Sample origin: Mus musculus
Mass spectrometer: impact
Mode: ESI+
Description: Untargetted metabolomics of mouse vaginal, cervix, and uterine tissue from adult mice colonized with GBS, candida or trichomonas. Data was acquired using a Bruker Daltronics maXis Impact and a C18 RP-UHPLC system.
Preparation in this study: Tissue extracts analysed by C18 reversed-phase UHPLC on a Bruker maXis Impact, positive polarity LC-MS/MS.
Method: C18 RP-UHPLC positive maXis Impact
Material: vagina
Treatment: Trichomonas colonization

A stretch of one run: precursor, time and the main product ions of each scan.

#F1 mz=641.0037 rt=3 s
strong (>30%): 602.0212
medium (5-30%): 641.0020 637.9697 603.0186 601.9286 582.0179 455.9876

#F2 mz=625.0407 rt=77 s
strong (>30%): 622.0290
medium (5-30%): 623.0317 540.0063
weak (<5%): 558.0166 477.9890 475.9936

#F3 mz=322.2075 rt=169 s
strong (>30%): 237.1608 152.1069 98.0601
medium (5-30%): 260.1127 238.1644 203.0572 153.1117 124.0783 123.1150 99.0438

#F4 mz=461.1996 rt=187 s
strong (>30%): 461.2002 459.1842
weak (<5%): 459.1414 216.1276

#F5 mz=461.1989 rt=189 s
strong (>30%): 461.2006
medium (5-30%): 459.1826

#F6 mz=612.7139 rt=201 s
strong (>30%): 609.2727 185.1640 148.0602 129.1028

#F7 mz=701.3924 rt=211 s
strong (>30%): 701.3933
medium (5-30%): 644.0104
weak (<5%): 89.0605 86.0965

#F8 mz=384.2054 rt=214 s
strong (>30%): 384.2049 331.2149
medium (5-30%): 381.6982 202.1072 145.0519 110.0709

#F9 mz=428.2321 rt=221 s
strong (>30%): 428.2328
medium (5-30%): 425.7255 425.2242 133.0855 89.0614
weak (<5%): 426.2205 277.0974 262.1268 221.1332 218.1033 202.1084 123.1163

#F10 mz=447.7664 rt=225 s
strong (>30%): 251.0863 177.1115 133.0860 89.0609

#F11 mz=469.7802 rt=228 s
strong (>30%): 447.2371 385.0463 177.1123 173.0829 133.0873 102.0927 89.0598

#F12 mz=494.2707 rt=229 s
strong (>30%): 494.2709
medium (5-30%): 491.7659 491.2590
weak (<5%): 492.7502 492.2577 385.0512 202.1119

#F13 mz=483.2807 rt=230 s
strong (>30%): 385.0504 311.0818
medium (5-30%): 403.0583 386.0527 370.0306 367.0390 349.0306 312.0821 202.1085 177.1142 156.0759 156.0119 133.0861 89.0606

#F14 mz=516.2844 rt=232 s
strong (>30%): 516.2859
medium (5-30%): 513.7752 513.2783 385.0529 333.0638 133.0870 89.0624
weak (<5%): 177.1135

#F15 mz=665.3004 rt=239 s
strong (>30%): 665.2999
medium (5-30%): 622.0275 110.0726 86.0973
weak (<5%): 129.1040 88.0376

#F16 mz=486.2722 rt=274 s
strong (>30%): 486.2757
medium (5-30%): 135.0681
weak (<5%): 484.2657

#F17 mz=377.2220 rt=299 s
strong (>30%): 377.2197
medium (5-30%): 375.2047
weak (<5%): 313.2083

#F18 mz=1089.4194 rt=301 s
strong (>30%): 567.2072 270.1092 258.1458 120.0805
medium (5-30%): 812.4125 568.2116 549.1931 426.2339 385.1322 355.1256 230.1147 136.0754 129.1022 86.0964

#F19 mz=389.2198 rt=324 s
strong (>30%): 389.2201
weak (<5%): 387.2079

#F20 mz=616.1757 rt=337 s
strong (>30%): 616.1769
medium (5-30%): 614.1810 558.1677 557.1642
weak (<5%): 559.1670 558.0120 556.1597 555.1669 540.0087 498.1491 477.9954 455.9820 393.9685 331.9558

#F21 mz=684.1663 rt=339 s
strong (>30%): 657.1749 656.1692 594.1689 521.1421
medium (5-30%): 658.1766 654.1799 638.1575 612.1862 596.1848 595.1774 593.1739 540.1508 539.1530 522.1490

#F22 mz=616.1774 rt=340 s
strong (>30%): 616.1779 557.1642
medium (5-30%): 614.1822 558.1667
weak (<5%): 559.1688 556.1707 555.1683 543.1470 498.1510

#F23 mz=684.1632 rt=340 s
strong (>30%): 657.1717 656.1707 594.1717 521.1406
medium (5-30%): 658.1798 654.1685 638.1572 613.1838 612.1774 595.1716 592.1719 539.1494 522.1411 437.1933

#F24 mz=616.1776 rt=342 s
strong (>30%): 616.1776
medium (5-30%): 614.1821 558.1672 557.1644
weak (<5%): 559.1685 556.1705 555.1691 498.1508

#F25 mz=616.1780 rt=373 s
strong (>30%): 616.1769
medium (5-30%): 614.1810 558.1645 557.1621
weak (<5%): 572.1575 559.1747 558.0198 555.1673 540.0085 498.1496 477.9879 475.9943 455.9813 393.9736

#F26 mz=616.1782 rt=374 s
strong (>30%): 616.1776 557.1658
medium (5-30%): 614.1819 558.1672 540.0063
weak (<5%): 572.1448 559.1751 558.0154 555.1610 498.1517 477.9889 475.9932 455.9931 393.9723

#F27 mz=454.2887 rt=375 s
strong (>30%): 313.2731 255.2324
medium (5-30%): 314.2755 257.2462 256.2342
weak (<5%): 374.3300 311.2585

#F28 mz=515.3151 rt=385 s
strong (>30%): 459.2486 104.1071
medium (5-30%): 478.3312 460.2526 313.2741 146.9826 86.0978
weak (<5%): 515.3173 415.2216 314.2787 184.0753 176.9947 164.9942

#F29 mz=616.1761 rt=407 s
strong (>30%): 616.1774
medium (5-30%): 614.3419 558.1673 558.0166 557.1619 540.0036 477.9910 475.9951 455.9831 433.2912 393.9675
weak (<5%): 614.1815 557.2892 351.9589

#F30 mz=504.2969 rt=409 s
strong (>30%): 283.2641
medium (5-30%): 504.2963 380.3135 284.2677 102.0917
weak (<5%): 222.0424 184.0725 142.0846

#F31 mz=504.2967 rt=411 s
strong (>30%): 283.2642
medium (5-30%): 504.2973 380.3139 284.2672 102.0917
weak (<5%): 285.2707 142.0856

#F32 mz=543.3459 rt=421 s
strong (>30%): 487.2802 104.1073
medium (5-30%): 488.2839 341.3060 146.9826 86.0984
weak (<5%): 543.3425 513.8057 506.3573 342.3115 105.1093

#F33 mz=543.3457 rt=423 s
strong (>30%): 487.2795
medium (5-30%): 488.2853 341.3069 146.9831 104.1074 86.0981
weak (<5%): 443.2571 342.3134 184.0747

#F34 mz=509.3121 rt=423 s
strong (>30%): 509.3152 507.3295
medium (5-30%): 310.2814 309.2810

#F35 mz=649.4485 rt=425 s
strong (>30%): 649.4493
medium (5-30%): 184.0736
weak (<5%): 618.1513

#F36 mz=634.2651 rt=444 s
strong (>30%): 634.2673 510.2838 311.2950
medium (5-30%): 511.2855 369.3548 368.3531 312.3003 204.0301
weak (<5%): 512.2830 313.3014 142.9406

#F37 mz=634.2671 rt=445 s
strong (>30%): 634.2663 510.2834 311.2955
medium (5-30%): 511.2896 368.3537 312.2978 204.0300 142.9401
weak (<5%): 534.3331 512.2971 369.3575

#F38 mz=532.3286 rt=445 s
strong (>30%): 532.3284 311.2949
medium (5-30%): 408.3435 313.3043 312.2998 102.0897
weak (<5%): 409.3499 105.0676

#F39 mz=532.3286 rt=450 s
strong (>30%): 311.2953
medium (5-30%): 532.3282 408.3450 312.2987 102.0918

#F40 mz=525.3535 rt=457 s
strong (>30%): 525.3513
medium (5-30%): 523.3302 311.2956 177.1139 133.0867 89.0589
weak (<5%): 104.1076

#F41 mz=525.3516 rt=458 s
strong (>30%): 525.3557
medium (5-30%): 341.3041 327.2041 311.2978 184.0739 133.0803 104.1071

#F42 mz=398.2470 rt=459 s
strong (>30%): 398.2469
medium (5-30%): 337.2059 311.2976 264.2697 184.0733 159.1162 131.0843

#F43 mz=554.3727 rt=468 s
strong (>30%): 554.3723
medium (5-30%): 184.0735
weak (<5%): 552.4069 551.3506 426.3212 389.2386 104.1066

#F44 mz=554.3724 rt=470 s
strong (>30%): 554.3735
weak (<5%): 447.2956 184.0743

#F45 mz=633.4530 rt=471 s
strong (>30%): 633.4553
medium (5-30%): 311.2966
weak (<5%): 519.2583 226.9506 184.0741

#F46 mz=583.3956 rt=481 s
strong (>30%): 583.3950
weak (<5%): 558.0138 117.0905

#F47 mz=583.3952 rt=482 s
strong (>30%): 583.3943
weak (<5%): 519.2657

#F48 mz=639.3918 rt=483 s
strong (>30%): 639.3906
medium (5-30%): 637.3743

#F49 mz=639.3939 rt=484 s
strong (>30%): 639.3934
medium (5-30%): 637.3735

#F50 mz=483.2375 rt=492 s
strong (>30%): 483.2371 142.9395
medium (5-30%): 480.5494

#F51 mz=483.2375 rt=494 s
strong (>30%): 483.2391 142.9398
medium (5-30%): 480.5426 184.0703 160.9530

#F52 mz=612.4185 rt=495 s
strong (>30%): 612.4147
weak (<5%): 557.1584 483.2405 389.2543 184.0742

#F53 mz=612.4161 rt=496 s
strong (>30%): 612.4160
weak (<5%): 505.3422 484.2422 389.2480

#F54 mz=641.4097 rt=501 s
strong (>30%): 641.4099
medium (5-30%): 639.3927
weak (<5%): 638.3867

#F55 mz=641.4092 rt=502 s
strong (>30%): 641.4094
medium (5-30%): 639.3908
weak (<5%): 638.3906 637.3784 557.3624 283.2642 184.0759 134.0588

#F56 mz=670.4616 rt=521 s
strong (>30%): 670.4575
weak (<5%): 667.4132 622.0281 117.0934

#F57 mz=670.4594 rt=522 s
strong (>30%): 670.4587
weak (<5%): 668.4266 667.4280 622.0310 563.3818 389.2519 331.2106 311.2588 265.9641 226.9561 184.0668

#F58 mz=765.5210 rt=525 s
strong (>30%): 765.5193 184.0747
medium (5-30%): 628.5407 627.5349 625.5208 623.5001 577.5159 385.2774 164.0097
weak (<5%): 721.4778 629.5432 626.5156 185.0755 146.9822

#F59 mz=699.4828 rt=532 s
strong (>30%): 699.4816 184.0751
medium (5-30%): 339.2905 311.2936 226.9538
weak (<5%): 364.2608 362.9212 340.2925 337.2740 313.2708 311.2595 279.2696 266.2890 125.0012

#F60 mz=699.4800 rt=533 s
strong (>30%): 699.4813 184.0746
medium (5-30%): 364.2609 339.2929 313.2734 311.2978 311.2603 83.0869
weak (<5%): 563.5200 340.2969 337.2745 312.2710 226.9505 185.0760

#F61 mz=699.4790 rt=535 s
strong (>30%): 699.4790
medium (5-30%): 339.2912 184.0739
weak (<5%): 697.4789 563.3772 340.3032 337.2718 312.3036 311.2982 311.2595 279.2651 226.9528 117.0887 99.0846

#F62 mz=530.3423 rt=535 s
strong (>30%): 530.3398
medium (5-30%): 528.3978 528.3234 527.3931
weak (<5%): 329.2476 158.9674

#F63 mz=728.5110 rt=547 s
strong (>30%): 728.5029 339.2922 184.0745
medium (5-30%): 669.4498 668.4977 585.5299 545.4516 523.4756 390.2803 362.2787 361.2761 340.2952 337.2779 146.9820

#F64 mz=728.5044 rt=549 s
strong (>30%): 728.5026 339.2910 184.0741
medium (5-30%): 669.4464 668.4975 545.4532 523.4741 340.2959 337.2737 146.9825
weak (<5%): 585.5238 544.5084 390.2767 362.2805

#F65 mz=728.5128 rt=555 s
strong (>30%): 728.5061 184.0744
medium (5-30%): 669.4501 545.4559 523.4749 340.2961 339.2912 337.2756 146.9822
weak (<5%): 668.4999 585.5295 524.4835 185.0789 86.0960

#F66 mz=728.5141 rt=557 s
strong (>30%): 184.0743
medium (5-30%): 728.5121 669.4536 545.4530 523.4780 340.2935 339.2912 337.2730 146.9821
weak (<5%): 585.5247 546.4584 361.2744 185.0765 86.0978

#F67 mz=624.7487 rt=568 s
strong (>30%): 622.0300
medium (5-30%): 623.0323 540.0066
weak (<5%): 558.0164 477.9892 475.9936 455.9891 393.9718

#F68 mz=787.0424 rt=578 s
strong (>30%): 184.0744
medium (5-30%): 787.0448 784.5775 783.5742 747.4954 724.5005 649.5200 647.5072 605.5488 603.5355 600.5070 185.0773 164.0095 146.9825

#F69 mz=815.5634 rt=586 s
strong (>30%): 815.5641 184.0743
medium (5-30%): 813.5270 812.5227 675.5310 627.5370 208.0003 185.0775
weak (<5%): 755.4960 629.5472 605.5499 164.0066 125.0026 120.9670

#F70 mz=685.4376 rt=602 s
strong (>30%): 685.4365 683.1260
medium (5-30%): 683.7964 683.4614 682.7872 226.9517 216.9230 184.0752 158.9653 145.1042
weak (<5%): 175.9529

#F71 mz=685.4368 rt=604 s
strong (>30%): 685.4350
medium (5-30%): 683.7908 683.4604 683.1319 682.7960 311.2933 226.9512 216.9241
weak (<5%): 184.0768 158.9658

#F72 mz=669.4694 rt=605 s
strong (>30%): 669.4684 226.9525
medium (5-30%): 622.0391 158.9645 90.9777
weak (<5%): 311.2968 265.9626 129.9859

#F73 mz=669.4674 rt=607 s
strong (>30%): 669.4699
medium (5-30%): 226.9531 158.9662 129.9866
weak (<5%): 265.9609 227.9613 90.9793

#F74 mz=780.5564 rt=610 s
strong (>30%): 780.5499 721.4781 597.4857 184.0742 146.9829
medium (5-30%): 724.5034 723.4971 722.4786 599.5036 598.4896 577.5141 575.5107 389.3090 86.0972

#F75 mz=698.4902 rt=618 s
strong (>30%): 698.4896 226.9535
medium (5-30%): 362.9278 311.3014 216.9229 158.9632

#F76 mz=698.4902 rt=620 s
strong (>30%): 698.4894 226.9523
medium (5-30%): 311.2954 158.9637 90.9770
weak (<5%): 363.1707 218.9180 216.9272 129.9889

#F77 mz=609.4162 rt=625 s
strong (>30%): 609.4120
medium (5-30%): 265.9642 200.9505 158.9646 129.9897 90.9767

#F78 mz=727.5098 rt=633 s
strong (>30%): 727.5082
medium (5-30%): 685.4307 649.5596 648.5587 320.8674 265.9617 226.9522 218.9201 216.9233 158.9655 129.9874

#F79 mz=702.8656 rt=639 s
strong (>30%): 226.9520
medium (5-30%): 362.9302 265.9654 227.9556 158.9647
weak (<5%): 430.9096 294.9392 216.9250 184.0751 129.9869 90.9759

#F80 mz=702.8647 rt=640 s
strong (>30%): 226.9529
medium (5-30%): 430.9153 362.9216 294.9395 158.9648 90.9787
weak (<5%): 265.9608 227.9576 216.9248 129.9907

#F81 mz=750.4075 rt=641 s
strong (>30%): 711.3817 710.3845 709.3825
medium (5-30%): 712.3851 226.9527
weak (<5%): 750.4092 713.3840 709.2700 361.2725 243.9445 216.9227

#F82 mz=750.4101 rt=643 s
strong (>30%): 711.3822 710.3839 709.3825
medium (5-30%): 712.3848
weak (<5%): 750.4081 713.3912 693.3479 361.2745 226.9528

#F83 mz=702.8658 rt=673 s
strong (>30%): 226.9525 158.9648
medium (5-30%): 430.9156 362.9269 294.9415 227.9555 90.9771
weak (<5%): 265.9622 129.9911

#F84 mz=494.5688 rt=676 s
strong (>30%): 494.5676 226.9506 158.9648
medium (5-30%): 90.9762
weak (<5%): 492.5494 129.9877

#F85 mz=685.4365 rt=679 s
strong (>30%): 685.4372
weak (<5%): 226.9514

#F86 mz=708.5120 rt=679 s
strong (>30%): 664.4583 663.4554 608.3931 607.3925 552.3335 551.3308 495.2675
medium (5-30%): 665.4550 609.4069 553.3307 496.2681 439.2061 265.9581 226.9521

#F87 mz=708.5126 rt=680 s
strong (>30%): 664.4572 663.4536 608.3925 607.3903 552.3372 551.3276 495.2665
medium (5-30%): 665.4661 553.3374 496.2672 439.2024 265.9641 226.9527 158.9641

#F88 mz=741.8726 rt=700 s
strong (>30%): 265.9625 226.9526 129.9889
medium (5-30%): 599.5030 469.9310 401.9369 362.9279 266.9665 243.9491 197.9753 158.9666 90.9773

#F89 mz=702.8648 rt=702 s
strong (>30%): 226.9518
medium (5-30%): 362.9266 294.9376 158.9643
weak (<5%): 430.9146 265.9625 227.9557 197.9761 129.9894 90.9779

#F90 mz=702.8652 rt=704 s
strong (>30%): 226.9520
medium (5-30%): 430.9150 362.9275 158.9651 90.9772
weak (<5%): 294.9378 265.9597 227.9552

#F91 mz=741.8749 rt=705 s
strong (>30%): 265.9633 226.9529
medium (5-30%): 599.5110 430.9205 401.9284 362.9305 294.9378 197.9761 158.9641 129.9874 90.9763
weak (<5%): 738.7574 600.5045 135.0043

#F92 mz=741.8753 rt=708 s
strong (>30%): 265.9626 226.9530
medium (5-30%): 599.5071 469.9233 430.9211 401.9360 362.9271 333.9544 294.9391 266.9674 200.9505 197.9740 158.9641 129.9881

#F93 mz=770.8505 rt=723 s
strong (>30%): 226.9525
medium (5-30%): 727.4640 430.9173 362.9269 294.9389 265.9648 227.9556 164.0088 158.9653 90.9770
weak (<5%): 728.4767 626.5230 304.9757 129.9847

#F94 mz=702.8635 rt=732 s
strong (>30%): 226.9520
medium (5-30%): 430.9131 362.9285 294.9408 158.9649 90.9768
weak (<5%): 227.9540
